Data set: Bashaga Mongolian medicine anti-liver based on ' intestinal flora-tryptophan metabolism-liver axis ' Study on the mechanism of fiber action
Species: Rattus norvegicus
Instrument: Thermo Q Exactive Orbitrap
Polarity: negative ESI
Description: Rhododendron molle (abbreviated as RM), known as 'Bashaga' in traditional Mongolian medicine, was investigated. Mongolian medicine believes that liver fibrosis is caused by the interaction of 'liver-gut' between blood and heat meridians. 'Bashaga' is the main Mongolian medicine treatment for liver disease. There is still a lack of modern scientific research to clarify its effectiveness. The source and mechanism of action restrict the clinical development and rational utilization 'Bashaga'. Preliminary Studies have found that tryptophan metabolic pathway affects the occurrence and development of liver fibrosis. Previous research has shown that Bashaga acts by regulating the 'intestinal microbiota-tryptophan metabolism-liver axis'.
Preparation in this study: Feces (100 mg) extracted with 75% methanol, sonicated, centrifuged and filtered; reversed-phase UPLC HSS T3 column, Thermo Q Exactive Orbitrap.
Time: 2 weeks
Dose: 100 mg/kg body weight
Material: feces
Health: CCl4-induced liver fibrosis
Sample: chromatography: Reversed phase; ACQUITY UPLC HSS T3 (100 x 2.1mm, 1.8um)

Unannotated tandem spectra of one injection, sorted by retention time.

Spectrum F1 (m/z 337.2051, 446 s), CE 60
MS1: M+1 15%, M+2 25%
# m/e  height
96.9586  100
79.9559  17
95.9509  4

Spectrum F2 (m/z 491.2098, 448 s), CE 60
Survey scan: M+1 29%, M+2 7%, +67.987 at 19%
# m/e  height
92.3438  100
103.9184  51
92.3390  42
430.6547  41
120.2816  35
183.5917  34
298.6021  34
389.4528  34
86.3572  33
125.4096  32
104.8111  32
259.4385  31
72.8355  30

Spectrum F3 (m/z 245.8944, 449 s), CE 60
# m/e  height
61.9869  100
91.9197  2

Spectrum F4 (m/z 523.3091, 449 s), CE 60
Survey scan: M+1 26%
# m/e  height
96.9587  100
79.9560  37
95.9508  5
521.1431  4
213.1623  4
80.9638  4
263.9513  4
224.2799  4

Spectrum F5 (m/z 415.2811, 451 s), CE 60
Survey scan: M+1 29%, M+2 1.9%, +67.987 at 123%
# m/e  height
87.0549  100
74.0231  29
99.0547  29
72.0439  26
87.0413  21
84.9664  17
57.9107  14

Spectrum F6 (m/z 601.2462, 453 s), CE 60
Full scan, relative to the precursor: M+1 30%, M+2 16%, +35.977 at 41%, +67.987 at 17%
# m/e  height
521.2106  100
384.8546  85
243.0972  79
458.1137  72

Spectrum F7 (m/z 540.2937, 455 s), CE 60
# m/e  height
61.9868  100
78.9574  64
96.9588  17
399.8723  16
108.8895  16
130.1421  14
61.8872  12

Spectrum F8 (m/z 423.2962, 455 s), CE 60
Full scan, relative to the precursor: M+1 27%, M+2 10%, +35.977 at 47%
# m/e  height
365.3027  100
257.1603  77
78.9575  73
247.9429  70
64.8825  58
53.9187  57
54.0845  50

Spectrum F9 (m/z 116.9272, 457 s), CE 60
# m/e  height
99.9243  100
116.9271  14
100.9245  11

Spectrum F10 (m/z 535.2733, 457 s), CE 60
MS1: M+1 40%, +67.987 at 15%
# m/e  height
96.9587  100
79.9558  17
351.0030  13
521.0688  12
155.0352  12
308.9195  11
189.1999  10
61.9870  10
87.9590  9
88.9254  9

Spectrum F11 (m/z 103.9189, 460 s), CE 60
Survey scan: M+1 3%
# m/e  height
103.9188  100
87.9233  69
101.9494  64
100.9940  55
68.0692  49

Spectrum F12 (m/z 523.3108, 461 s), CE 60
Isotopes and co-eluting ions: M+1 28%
# m/e  height
96.9584  100
79.9557  24
61.9868  19
476.1516  16
172.0238  15
52.9324  13

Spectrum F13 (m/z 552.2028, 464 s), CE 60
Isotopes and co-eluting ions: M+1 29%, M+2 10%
# m/e  height
78.9575  100
96.9586  5
99.9240  5
62.9624  2
100.0745  2
79.9555  2
97.0304  2
61.9869  2

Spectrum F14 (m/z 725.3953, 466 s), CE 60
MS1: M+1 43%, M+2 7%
# m/e  height
59.0122  100
360.3111  54
161.1624  48
298.2355  48
87.9655  47

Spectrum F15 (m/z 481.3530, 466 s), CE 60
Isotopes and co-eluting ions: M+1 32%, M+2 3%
# m/e  height
96.9585  100
95.9507  19
79.9559  19
314.8893  17
351.9246  17

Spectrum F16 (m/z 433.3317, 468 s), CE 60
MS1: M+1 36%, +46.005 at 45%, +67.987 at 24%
# m/e  height
390.3740  100
159.1126  95
117.8874  85
54.9364  75
63.0361  74

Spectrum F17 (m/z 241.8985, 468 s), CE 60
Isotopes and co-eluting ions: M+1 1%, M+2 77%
# m/e  height
103.9188  100
61.9869  17

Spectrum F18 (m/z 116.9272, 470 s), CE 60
# m/e  height
99.9243  100
116.9271  14
100.9244  13

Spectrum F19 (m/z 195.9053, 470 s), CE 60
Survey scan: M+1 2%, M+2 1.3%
# m/e  height
103.9188  100
160.8411  39
61.9869  21

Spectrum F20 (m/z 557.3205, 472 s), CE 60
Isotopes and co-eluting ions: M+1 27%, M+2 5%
# m/e  height
61.9869  100

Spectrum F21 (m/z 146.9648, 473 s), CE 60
# m/e  height
61.9869  100
87.9237  4
58.9575  2

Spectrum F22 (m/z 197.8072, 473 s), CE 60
# m/e  height
162.8378  100
160.8406  30
61.9868  18
131.1290  3

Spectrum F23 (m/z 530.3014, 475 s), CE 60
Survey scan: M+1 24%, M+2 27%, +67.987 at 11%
# m/e  height
78.9575  100
278.8224  20
409.1034  19
81.0025  18
322.1237  18
61.9867  15

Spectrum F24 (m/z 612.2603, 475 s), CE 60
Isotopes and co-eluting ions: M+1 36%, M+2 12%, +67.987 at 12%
# m/e  height
116.9272  100
99.9243  60
444.3988  5
501.1222  5
120.9412  5

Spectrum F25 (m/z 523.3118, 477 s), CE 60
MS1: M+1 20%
# m/e  height
61.9867  100
509.0169  98
192.9753  90
142.8561  82
272.2422  76
328.3472  72
143.1290  70
78.9574  68
127.8963  68
57.9918  62

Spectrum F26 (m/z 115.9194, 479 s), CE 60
# m/e  height
99.9243  100
115.9193  8
100.9246  3
97.9299  2

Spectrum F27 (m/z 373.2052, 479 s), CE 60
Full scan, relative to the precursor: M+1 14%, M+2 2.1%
# m/e  height
79.9559  100
92.3422  11
148.7439  2
52.1263  2
68.7670  2
148.2357  2

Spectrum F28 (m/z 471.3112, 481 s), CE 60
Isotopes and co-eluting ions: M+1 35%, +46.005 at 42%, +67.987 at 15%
# m/e  height
300.3329  100
235.7701  91
319.6694  90
370.3223  88
246.2008  88
292.6869  84
121.1265  84
198.1588  81

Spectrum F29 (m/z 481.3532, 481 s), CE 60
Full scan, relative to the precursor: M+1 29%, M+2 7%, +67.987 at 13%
# m/e  height
78.9575  100
160.1870  76
166.1680  73
90.0632  73

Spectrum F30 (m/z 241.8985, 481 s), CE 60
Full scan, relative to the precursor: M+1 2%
# m/e  height
103.9189  100
61.9869  28
134.8935  3
175.9704  3
107.9175  3

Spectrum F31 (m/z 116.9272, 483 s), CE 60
# m/e  height
99.9243  100
116.9272  13
100.9244  10

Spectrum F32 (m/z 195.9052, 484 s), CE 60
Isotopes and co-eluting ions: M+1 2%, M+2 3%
# m/e  height
160.8409  100
103.9188  52
61.9869  5
122.9684  3
184.9707  3

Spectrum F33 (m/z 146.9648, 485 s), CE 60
# m/e  height
61.9869  100
87.9238  6
58.9575  4

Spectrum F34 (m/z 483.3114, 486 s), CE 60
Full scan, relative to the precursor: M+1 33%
# m/e  height
92.3408  100
269.3783  51
60.9916  38
395.0995  35
87.6425  32
55.6799  27

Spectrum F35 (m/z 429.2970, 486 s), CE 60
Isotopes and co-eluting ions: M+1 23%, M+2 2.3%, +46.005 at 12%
# m/e  height
87.0548  100
99.0547  88
168.8915  26
78.0222  25
78.9580  21
72.0440  20
61.0812  18

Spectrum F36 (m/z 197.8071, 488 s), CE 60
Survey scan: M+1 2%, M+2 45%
# m/e  height
162.8380  100
61.9869  46
160.8407  34
126.0421  7
187.1662  6
51.9673  4
51.0641  4

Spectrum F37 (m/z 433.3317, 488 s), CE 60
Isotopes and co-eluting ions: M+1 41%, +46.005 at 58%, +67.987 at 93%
# m/e  height
146.0360  100
354.9401  100
291.8726  92
200.0779  84
92.0179  78

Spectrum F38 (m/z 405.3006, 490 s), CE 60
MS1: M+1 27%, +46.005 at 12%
# m/e  height
92.3421  100
302.1916  30
204.7977  27
65.9209  24
93.6129  23
86.7085  22
140.6272  22
58.7934  21
50.2264  18

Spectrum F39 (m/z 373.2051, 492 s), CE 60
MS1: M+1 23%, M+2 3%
# m/e  height
79.9559  100
92.3415  3

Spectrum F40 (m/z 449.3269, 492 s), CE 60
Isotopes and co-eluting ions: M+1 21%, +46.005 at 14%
# m/e  height
286.2582  100
204.8429  97
218.0170  91
172.9848  80
